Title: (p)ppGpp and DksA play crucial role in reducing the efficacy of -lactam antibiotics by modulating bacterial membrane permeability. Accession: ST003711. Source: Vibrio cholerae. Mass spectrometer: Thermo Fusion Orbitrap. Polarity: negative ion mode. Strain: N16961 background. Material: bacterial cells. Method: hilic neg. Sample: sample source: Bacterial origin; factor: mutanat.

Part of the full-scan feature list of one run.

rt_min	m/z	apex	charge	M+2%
4.90	824.949	1.3e4	-	-
4.90	691.719	1.2e4	-	-
4.90	581.809	1.1e4	-	-
4.90	745.503	1.1e4	-	-
4.90	611.182	1.1e4	-	-
4.90	403.307	1.0e4	-	-
4.90	822.951	8.4e3	-	-
4.90	753.012	8.2e3	-	-
4.90	281.107	8.2e3	-	-
4.90	653.745	8.0e3	-	-
4.90	735.041	6.8e3	-	-
4.90	492.945	6.6e3	-	-
4.90	896.884	6.5e3	-	-
4.90	378.017	5.4e3	-	-
4.90	127.076	5.4e3	-	-
4.90	717.036	5.3e3	-	-
4.90	628.172	5.0e3	-	-
4.90	342.106	4.8e3	-	-
4.93	675.086	4.5e4	1	66
4.93	751.015	2.6e4	-	-
4.93	328.090	2.0e4	-	-
4.93	507.877	1.8e4	-	-
4.93	319.058	1.4e4	-	-
4.93	673.410	9.0e3	-	-
4.93	613.792	8.1e3	-	-
4.93	659.112	6.4e3	-	-
4.93	587.158	5.6e3	-	-
4.93	438.020	4.9e3	-	-
4.96	187.072	2.3e4	-	-
4.96	641.106	1.5e4	-	-
4.96	451.950	1.1e4	-	-
4.96	529.924	8.0e3	-	-
4.96	360.012	6.9e3	-	-
4.96	430.953	6.6e3	-	-
4.96	280.828	6.5e3	-	-
4.96	826.945	6.1e3	-	-
4.96	862.904	5.8e3	-	-
4.96	118.041	5.4e3	-	-
4.96	144.066	5.3e3	-	-
4.99	345.080	3.0e4	-	-
4.99	541.856	2.2e4	-	-
4.99	412.091	2.2e4	-	-
4.99	689.721	1.5e4	-	-
4.99	615.789	1.4e4	-	-
4.99	543.854	1.3e4	-	-
4.99	449.952	1.3e4	-	-
4.99	525.882	1.1e4	-	-
4.99	617.786	1.1e4	-	-
4.99	693.716	9.5e3	-	-
4.99	414.088	9.2e3	-	-
4.99	765.651	8.8e3	-	-
4.99	376.020	8.6e3	-	-
4.99	136.863	7.9e3	-	-
4.99	468.137	7.6e3	-	-
4.99	675.745	7.5e3	-	-
4.99	523.885	7.5e3	-	-
4.99	687.724	7.4e3	-	-
4.99	561.841	7.1e3	-	-
4.99	601.812	6.6e3	-	-
4.99	486.024	5.7e3	-	-
4.99	527.879	5.4e3	-	-
4.99	271.069	5.4e3	-	-
5.01	344.183	2.2e4	-	-
5.01	223.002	2.0e4	-	-
5.01	673.747	8.2e3	-	-
5.01	221.022	7.0e3	-	-
5.01	839.584	5.6e3	-	-
5.01	284.971	4.9e3	-	-
5.04	686.142	7.8e3	-	-
5.04	179.842	7.1e3	-	-
5.04	207.028	6.5e3	-	-
5.04	749.678	5.8e3	-	-
5.07	303.050	2.5e4	-	-
5.07	336.692	2.3e4	-	-
5.07	296.934	1.8e4	-	-
5.07	274.093	1.4e4	-	-
5.07	258.978	1.1e4	-	-
5.07	204.034	1.1e4	-	-
5.07	370.867	1.0e4	-	-
5.07	708.352	1.0e4	-	-
5.07	166.860	8.7e3	-	-
5.07	305.047	7.8e3	-	-
5.07	298.932	7.3e3	-	-
5.07	154.869	6.9e3	-	-
5.07	268.077	6.9e3	-	-
5.07	372.864	6.5e3	-	-
5.07	265.094	6.2e3	-	-
5.07	208.935	6.0e3	-	-
5.07	280.960	5.4e3	-	-
5.10	157.123	4.5e4	-	-
5.10	145.050	2.9e4	-	-
5.10	706.355	1.2e4	-	-
5.10	394.650	8.9e3	-	-
5.10	388.658	7.1e3	-	-
5.10	266.796	6.7e3	-	-
5.10	990.106	6.0e3	-	-
5.10	474.222	5.2e3	-	-
5.13	263.890	8.6e3	-	-
5.13	986.112	8.4e3	-	-
5.13	267.233	4.9e3	-	-
5.16	119.947	2.2e4	-	-
5.16	310.994	8.4e3	-	-
5.16	253.827	6.8e3	-	-
5.16	258.819	6.7e3	-	-
5.16	359.716	6.1e3	-	-
5.16	300.754	5.9e3	-	-
5.19	206.002	1.2e4	-	-
5.19	187.010	9.8e3	-	-
5.19	298.757	7.3e3	-	-
5.19	104.954	6.1e3	-	-
5.19	309.859	6.0e3	-	-
5.19	218.960	5.5e3	-	-
5.19	974.132	5.4e3	-	-
5.19	162.940	5.3e3	-	-
5.22	215.067	4.2e4	-	-
5.22	299.011	1.4e4	-	-
5.22	261.893	1.2e4	-	-
5.22	227.033	1.1e4	-	-
5.22	146.966	9.2e3	-	-
5.22	213.880	8.0e3	-	-
5.22	188.972	7.5e3	-	-
5.22	292.838	7.2e3	-	-
5.22	178.943	6.2e3	-	-
5.22	157.863	6.2e3	-	-
5.25	164.839	4.7e4	-	-
5.25	260.762	4.0e4	-	-
5.25	316.723	4.0e4	-	-
5.25	330.700	3.9e4	-	-
5.25	155.866	3.8e4	-	-
5.25	134.047	3.4e4	-	-
5.25	184.831	3.1e4	-	-
5.25	408.627	3.0e4	-	-
5.25	318.720	3.0e4	-	-
5.25	482.560	2.8e4	-	-
5.25	227.140	2.7e4	-	-
5.25	259.816	2.6e4	-	-
5.25	232.975	2.4e4	-	-
5.25	158.847	2.3e4	-	-
5.25	314.726	2.2e4	-	-
5.25	242.790	2.2e4	-	-
5.25	690.380	2.0e4	-	-
5.25	222.968	2.0e4	-	-
5.25	466.585	1.9e4	-	-
5.25	258.146	1.8e4	-	-
5.25	166.835	1.7e4	-	-
5.25	410.624	1.6e4	-	-
5.25	311.100	1.5e4	-	-
5.25	542.515	1.4e4	-	-
5.25	166.837	1.4e4	-	-
5.25	404.632	1.3e4	-	-
5.25	554.495	1.3e4	-	-
5.25	540.517	1.3e4	-	-
5.25	464.587	1.3e4	-	-
5.25	704.358	1.2e4	-	-
5.25	262.759	1.2e4	-	-
5.25	166.833	1.2e4	-	-
5.25	688.383	1.2e4	-	-
5.25	121.944	1.2e4	-	-
5.25	630.425	1.1e4	-	-
5.25	172.842	1.1e4	-	-
5.25	96.922	1.0e4	-	-
5.25	988.109	1.0e4	-	-
5.25	155.911	9.8e3	-	-
5.25	320.717	9.6e3	-	-
5.25	478.565	9.1e3	-	-
5.25	223.974	9.0e3	-	-
5.25	544.513	9.0e3	-	-
5.25	168.914	8.9e3	-	-
5.25	372.944	8.6e3	-	-
5.25	686.388	8.5e3	-	-
5.25	144.870	8.4e3	-	-
5.25	612.454	8.3e3	-	-
5.25	302.746	7.9e3	-	-
5.25	159.845	7.8e3	-	-
5.25	702.360	7.6e3	-	-
5.25	524.544	7.5e3	-	-
5.25	219.845	7.4e3	-	-
5.25	202.960	7.3e3	-	-
5.25	764.314	7.3e3	-	-
5.25	762.317	7.2e3	-	-
5.25	146.867	7.2e3	-	-
5.25	560.487	7.0e3	-	-
5.25	338.689	6.8e3	-	-
5.25	221.843	6.7e3	-	-
5.25	766.311	6.5e3	-	-
5.25	674.408	6.4e3	-	-
5.25	600.475	6.1e3	-	-
5.25	676.405	5.8e3	-	-
5.25	984.115	5.7e3	-	-
5.25	412.622	5.6e3	-	-
5.25	347.077	5.6e3	-	-
5.25	173.004	5.3e3	-	-
5.25	187.861	5.1e3	-	-
5.25	710.349	4.8e3	-	-
5.25	470.580	4.8e3	-	-
5.28	182.834	3.4e4	-	-
5.28	406.630	2.9e4	-	-
5.28	247.041	2.6e4	-	-
5.28	221.976	2.6e4	-	-
5.28	480.562	2.3e4	-	-
